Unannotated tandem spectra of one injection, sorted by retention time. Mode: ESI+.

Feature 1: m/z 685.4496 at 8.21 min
87.049/0.010
99.085/0.015
103.043/0.020
108.090/0.014
115.079/0.015
117.095/0.051
131.074/0.010
147.071/0.013
157.108/0.022
175.135/0.044
186.128/0.026
233.177/0.025
255.160/0.011
303.144/0.011
313.200/0.017
331.211/0.018
361.183/0.021
371.242/0.015
389.253/0.020
419.226/0.032
447.294/0.023
477.266/0.028
535.310/0.029
593.354/0.038
651.394/0.035
656.441/0.010
656.940/0.012
685.445/1.000

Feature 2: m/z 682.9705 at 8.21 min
81.036/0.111
87.049/0.159
99.085/0.227
103.044/0.260
115.081/0.274
117.095/1.000
147.068/0.210
157.109/0.176
157.126/0.292
175.136/0.745
177.118/0.141
186.127/0.169
205.112/0.235
233.178/0.413
255.161/0.113
313.202/0.225
331.209/0.170
361.186/0.205
389.258/0.276
419.225/0.246
447.294/0.230
477.269/0.314
535.312/0.288
593.351/0.262
651.396/0.436
656.447/0.188
679.453/0.320
679.957/0.159

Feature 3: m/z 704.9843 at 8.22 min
103.044/0.280
115.080/0.383
117.095/0.748
157.107/0.171
157.125/0.297
175.137/0.695
186.126/0.168
191.094/0.139
233.177/0.481
313.203/0.145
331.213/0.165
347.168/0.129
371.245/0.178
389.255/0.259
405.209/0.188
447.290/0.186
463.257/0.122
505.334/0.146
521.297/0.280
579.335/0.320
580.350/0.126
637.379/0.314
678.450/0.172
695.417/0.195
700.974/0.167
701.471/1.000
701.970/0.497
703.437/0.127

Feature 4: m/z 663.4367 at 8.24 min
87.049/0.012
99.086/0.017
103.044/0.029
115.080/0.012
117.096/0.050
118.098/0.009
157.107/0.019
161.083/0.018
175.136/0.034
186.127/0.017
233.177/0.024
255.159/0.011
313.200/0.011
317.158/0.015
331.208/0.013
371.244/0.013
375.199/0.023
389.254/0.027
433.243/0.026
447.294/0.022
491.285/0.032
505.334/0.013
549.326/0.022
607.372/0.025
634.430/0.015
634.934/0.012
661.463/0.029
663.432/1.000

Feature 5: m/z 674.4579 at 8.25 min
87.048/0.207
103.043/0.276
115.079/0.302
117.095/1.000
133.093/0.157
147.071/0.244
157.126/0.460
175.138/0.534
205.112/0.303
233.178/0.404
313.196/0.172
361.185/0.241
389.254/0.167
419.226/0.431
447.291/0.139
477.269/0.408
535.303/0.385
579.372/0.152
593.355/0.337
634.913/0.133
637.414/0.232
651.398/0.439
670.924/0.382
671.419/0.598
671.919/0.345
672.424/0.208

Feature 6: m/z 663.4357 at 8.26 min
87.049/0.018
99.086/0.020
103.044/0.033
115.080/0.018
117.095/0.062
157.107/0.022
157.122/0.016
161.085/0.010
175.135/0.035
186.128/0.014
233.177/0.032
255.161/0.011
313.204/0.020
317.165/0.012
331.210/0.017
371.244/0.012
375.202/0.033
389.250/0.018
433.242/0.021
447.295/0.018
491.283/0.029
549.324/0.024
563.373/0.009
607.368/0.023
634.432/0.017
634.921/0.011
661.458/0.035
663.431/1.000

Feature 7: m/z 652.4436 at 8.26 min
81.077/0.179
87.050/0.351
99.085/0.483
103.043/0.706
115.081/0.206
117.095/1.000
131.077/0.347
157.127/0.578
161.084/0.302
175.135/0.788
233.177/0.304
313.204/0.228
317.155/0.221
337.276/0.206
375.200/0.616
433.245/0.543
434.246/0.186
447.294/0.184
491.284/0.570
549.324/0.344
607.367/0.560
608.367/0.241
619.405/0.198
648.906/0.269
649.433/0.563
650.071/0.311
650.415/0.246
650.729/0.208

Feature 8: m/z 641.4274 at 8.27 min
59.057/0.170
87.050/0.268
99.085/0.321
103.043/0.163
108.093/0.167
115.081/0.233
117.059/0.356
117.095/1.000
131.072/0.351
133.090/0.189
137.111/0.193
157.126/0.306
175.137/0.603
186.129/0.224
233.175/0.276
255.160/0.177
313.202/0.294
331.209/0.377
371.242/0.164
389.216/0.313
389.252/0.186
447.260/0.398
505.304/0.327
581.374/0.191
581.722/0.180
612.409/0.258
612.925/0.308
621.379/0.320

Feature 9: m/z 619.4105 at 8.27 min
87.048/0.044
99.085/0.090
108.090/0.078
117.096/0.128
131.072/0.109
155.111/0.040
175.138/0.099
189.111/0.041
233.180/0.044
279.237/0.061
307.224/0.072
337.241/0.194
338.237/0.084
345.185/0.047
389.251/0.066
461.272/0.035
540.009/0.045
577.370/0.033
583.397/0.417
583.898/0.285
584.403/0.073
584.904/0.051
616.379/0.040
616.728/0.037
617.398/0.080
619.407/1.000

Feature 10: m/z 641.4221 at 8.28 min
87.048/0.012
99.087/0.018
117.060/0.024
117.095/0.074
133.092/0.009
157.108/0.011
157.126/0.010
175.135/0.032
186.127/0.018
233.179/0.022
313.199/0.017
331.207/0.015
361.222/0.011
371.239/0.013
389.214/0.034
389.247/0.018
390.231/0.012
447.259/0.031
447.293/0.027
448.266/0.010
505.300/0.040
563.345/0.028
581.723/0.011
612.417/0.040
612.916/0.030
613.421/0.017
621.386/0.026
641.418/1.000

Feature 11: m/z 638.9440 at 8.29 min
87.048/0.181
99.085/0.372
108.091/0.230
115.077/0.192
117.059/0.269
117.095/1.000
131.076/0.129
157.127/0.224
175.136/0.990
233.176/0.364
255.148/0.129
313.202/0.154
331.212/0.152
371.243/0.169
389.217/0.287
389.253/0.259
390.264/0.129
447.259/0.512
505.303/0.241
563.346/0.481
581.378/0.123
612.419/0.546
612.917/0.220
613.423/0.253
621.390/0.287
635.430/0.254
635.729/0.154
637.398/0.173

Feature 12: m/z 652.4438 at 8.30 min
87.048/0.214
89.065/0.267
103.042/0.481
103.080/0.221
108.091/0.274
115.081/0.459
117.094/0.949
131.074/0.245
157.127/0.668
175.137/0.704
186.129/0.294
233.178/0.365
313.198/0.209
361.226/0.205
389.256/0.283
419.268/0.254
433.242/0.243
549.324/0.381
596.400/0.207
607.370/0.196
608.369/0.221
619.407/0.200
648.915/0.292
649.404/1.000
649.906/0.532
650.081/0.390
650.408/0.835
650.748/0.343

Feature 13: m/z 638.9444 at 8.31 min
81.035/0.167
99.086/0.203
115.078/0.181
117.059/0.451
117.096/1.000
157.108/0.267
157.126/0.265
175.137/0.674
233.179/0.336
291.220/0.153
313.203/0.310
331.176/0.263
331.214/0.180
371.244/0.199
389.218/0.370
389.245/0.318
390.219/0.188
447.259/0.629
448.262/0.176
505.296/0.379
563.344/0.378
612.419/0.580
612.920/0.411
621.382/0.303
635.426/0.344
635.734/0.272
636.072/0.193
636.405/0.284

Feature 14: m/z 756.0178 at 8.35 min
87.049/0.131
99.085/0.271
103.043/0.187
115.079/0.175
117.095/1.000
157.108/0.177
157.125/0.292
158.080/0.127
175.136/0.706
186.128/0.198
215.149/0.112
233.178/0.404
255.158/0.108
291.223/0.135
313.202/0.116
333.156/0.122
389.254/0.227
391.193/0.164
447.288/0.208
449.238/0.197
507.277/0.158
565.318/0.181
623.361/0.191
681.402/0.228
729.488/0.121
739.442/0.200
752.508/0.437
753.006/0.238

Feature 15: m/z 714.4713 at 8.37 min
99.085/0.017
103.043/0.023
108.090/0.014
115.080/0.019
117.095/0.077
157.108/0.019
157.127/0.023
172.095/0.014
175.137/0.064
186.126/0.030
205.109/0.012
233.176/0.026
255.161/0.014
313.200/0.020
361.186/0.018
389.254/0.027
419.229/0.022
447.296/0.026
477.268/0.025
505.334/0.014
535.311/0.018
563.372/0.015
593.353/0.023
651.393/0.026
685.468/0.014
709.436/0.030
710.435/0.013
714.467/1.000

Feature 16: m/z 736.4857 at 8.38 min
87.049/0.013
99.085/0.020
103.044/0.023
108.091/0.015
115.080/0.025
117.095/0.094
157.108/0.036
157.125/0.031
175.137/0.072
186.127/0.035
215.148/0.016
233.176/0.040
313.200/0.029
331.209/0.019
347.170/0.017
371.242/0.013
389.253/0.039
405.214/0.024
447.293/0.031
463.255/0.022
505.333/0.023
521.299/0.024
563.378/0.014
579.336/0.031
637.380/0.030
695.422/0.028
696.425/0.017
736.479/1.000

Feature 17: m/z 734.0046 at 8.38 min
87.049/0.234
99.085/0.309
103.044/0.337
108.090/0.205
115.080/0.301
117.095/1.000
157.108/0.274
157.125/0.240
175.137/0.997
176.139/0.155
186.126/0.285
233.178/0.483
291.218/0.171
313.202/0.290
331.214/0.159
347.168/0.171
389.254/0.292
405.212/0.181
447.295/0.416
463.257/0.189
505.334/0.233
521.294/0.208
563.377/0.217
579.337/0.281
637.376/0.209
695.421/0.291
730.494/0.295
730.987/0.213

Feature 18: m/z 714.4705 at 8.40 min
99.084/0.014
103.044/0.025
115.079/0.013
117.095/0.072
147.069/0.012
157.105/0.019
157.125/0.033
172.095/0.012
175.137/0.058
186.128/0.034
205.109/0.014
233.177/0.029
303.148/0.011
313.202/0.014
331.211/0.022
361.185/0.025
389.255/0.030
419.227/0.022
447.293/0.031
477.266/0.023
505.335/0.012
535.310/0.030
593.350/0.024
651.394/0.035
685.465/0.012
709.434/0.036
710.434/0.012
714.465/1.000

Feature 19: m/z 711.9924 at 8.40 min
87.048/0.204
99.085/0.217
103.044/0.293
115.079/0.260
117.095/1.000
147.070/0.216
157.110/0.241
157.125/0.408
175.136/0.922
186.128/0.228
205.110/0.223
233.177/0.424
291.220/0.162
313.200/0.202
331.208/0.218
361.185/0.221
389.254/0.377
419.226/0.214
429.281/0.137
447.293/0.243
477.266/0.271
535.312/0.249
593.353/0.386
651.398/0.294
652.390/0.176
708.477/0.255
708.792/0.150
709.447/0.317

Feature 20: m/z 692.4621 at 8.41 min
81.036/0.018
87.050/0.013
99.085/0.013
103.043/0.026
108.091/0.021
117.095/0.071
137.111/0.011
157.106/0.029
161.083/0.011
175.137/0.060
179.101/0.013
186.128/0.026
233.178/0.034
313.205/0.015
331.212/0.013
375.202/0.023
389.250/0.028
433.243/0.025
447.295/0.023
491.284/0.020
505.335/0.018
549.329/0.029
607.367/0.034
608.369/0.012
663.448/0.014
665.412/0.030
689.442/0.014
692.452/1.000

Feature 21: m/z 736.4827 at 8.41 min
87.050/0.022
99.086/0.044
103.043/0.027
108.091/0.017
115.080/0.033
117.095/0.101
131.074/0.026
133.091/0.020
157.109/0.030
157.126/0.047
165.085/0.020
175.136/0.095
186.127/0.045
233.177/0.059
255.158/0.022
313.204/0.034
331.210/0.028
347.174/0.022
389.253/0.045
405.213/0.028
447.296/0.043
463.253/0.026
505.329/0.030
521.297/0.030
579.339/0.034
637.378/0.036
695.419/0.038
736.479/1.000

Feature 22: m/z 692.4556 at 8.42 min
81.036/0.013
87.049/0.017
99.085/0.016
103.044/0.023
115.079/0.019
117.095/0.081
157.107/0.020
157.127/0.017
161.085/0.015
175.135/0.047
186.128/0.026
233.178/0.023
313.202/0.019
331.212/0.019
375.202/0.031
389.250/0.031
433.244/0.024
447.292/0.029
491.281/0.032
505.331/0.017
549.323/0.022
607.365/0.031
663.441/0.014
663.951/0.017
665.407/0.027
666.409/0.017
689.448/0.016
692.451/1.000

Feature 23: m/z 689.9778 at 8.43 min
87.049/0.390
99.084/0.290
103.044/0.464
108.091/0.270
115.080/0.240
117.095/0.938
133.091/0.163
157.108/0.246
157.126/0.358
161.085/0.207
175.136/1.000
186.128/0.391
215.147/0.186
219.123/0.159
233.178/0.551
313.200/0.185
375.200/0.320
389.254/0.353
433.242/0.332
447.291/0.335
491.282/0.285
505.329/0.171
549.325/0.310
607.365/0.290
663.448/0.211
665.407/0.323
666.415/0.193
686.467/0.204

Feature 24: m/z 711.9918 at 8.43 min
99.086/0.320
103.044/0.245
108.089/0.157
115.081/0.214
117.095/1.000
147.070/0.213
157.110/0.216
157.128/0.249
175.137/0.756
186.128/0.221
205.109/0.214
233.177/0.594
313.202/0.282
389.253/0.366
419.227/0.292
447.292/0.309
477.266/0.347
505.334/0.174
593.354/0.269
651.399/0.282
685.464/0.194
708.479/0.786
708.788/0.379
708.984/0.318
709.128/0.576
709.462/0.560
709.791/0.160
710.439/0.241

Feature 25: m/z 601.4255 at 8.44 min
87.049/0.420
99.085/0.366
108.090/0.258
115.079/0.187
117.094/0.967
133.089/0.338
157.106/0.213
157.126/0.660
175.136/0.993
233.176/0.343
255.157/0.210
313.199/0.693
331.210/0.594
332.222/0.196
371.245/0.402
389.250/1.000
429.279/0.231
447.293/0.816
448.308/0.260
481.268/0.222
487.326/0.172
505.331/0.930
506.339/0.339
539.297/0.196
563.376/0.459
597.343/0.206
599.385/0.326
599.431/0.376

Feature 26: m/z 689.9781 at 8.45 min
99.084/0.257
103.044/0.257
108.092/0.222
115.081/0.323
117.095/1.000
137.110/0.194
157.110/0.335
157.124/0.397
161.086/0.165
175.137/0.727
186.127/0.164
233.178/0.510
313.202/0.244
331.209/0.198
375.200/0.182
389.253/0.333
433.239/0.303
447.293/0.328
491.285/0.333
505.335/0.182
549.327/0.298
607.366/0.305
663.452/0.270
665.408/0.214
666.412/0.157
686.470/0.388
686.967/0.291
687.448/0.168

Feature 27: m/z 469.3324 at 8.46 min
187.040/1.000
188.044/0.123
469.331/0.260

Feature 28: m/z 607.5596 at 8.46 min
109.105/0.094
117.095/0.060
121.105/0.075
123.121/0.081
135.121/0.140
137.137/0.054
149.136/0.151
151.152/0.064
161.136/0.064
163.152/0.101
175.149/0.081
177.166/0.056
179.183/0.106
189.167/0.124
203.182/0.160
205.198/0.118
215.182/0.060
217.198/0.095
219.214/0.053
229.198/0.059
233.231/0.054
243.214/0.112
257.229/0.128
259.243/0.056
285.261/0.114
369.354/1.000
370.357/0.351
606.047/0.067

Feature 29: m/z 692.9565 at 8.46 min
87.048/0.023
99.085/0.039
103.043/0.041
115.080/0.024
117.096/0.126
131.074/0.027
133.090/0.020
157.108/0.029
157.126/0.041
175.136/0.093
177.116/0.032
186.127/0.038
215.151/0.020
233.177/0.036
313.201/0.053
375.203/0.030
389.253/0.051
433.241/0.038
447.293/0.036
491.284/0.032
549.324/0.042
563.373/0.021
607.367/0.048
663.448/0.035
665.409/0.039
666.413/0.022
690.458/0.021
692.953/1.000

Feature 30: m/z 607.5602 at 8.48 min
109.105/0.105
117.095/0.106
121.105/0.115
123.120/0.070
135.121/0.083
137.136/0.082
149.136/0.145
161.137/0.083
163.152/0.099
175.149/0.070
177.168/0.076
179.182/0.114
189.167/0.106
191.183/0.064
203.183/0.146
205.199/0.104
215.181/0.091
217.196/0.089
243.211/0.095
257.228/0.096
259.244/0.100
273.260/0.075
285.261/0.106
369.354/1.000
370.355/0.278
389.253/0.077
447.298/0.064
606.049/0.074

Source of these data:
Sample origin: Mus musculus
MS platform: impact
Latitude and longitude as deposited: 32.84 N, 117.26 W
Time: day 21 post-infection
Material: feces
Health: healthy
Extract: 50% methanol
Method: LC-MS C18 positive ESI, maXis Impact
Treatment: uninfected control
Infection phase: post
Tags: Chagas, fecal, Trypanosoma cruzi
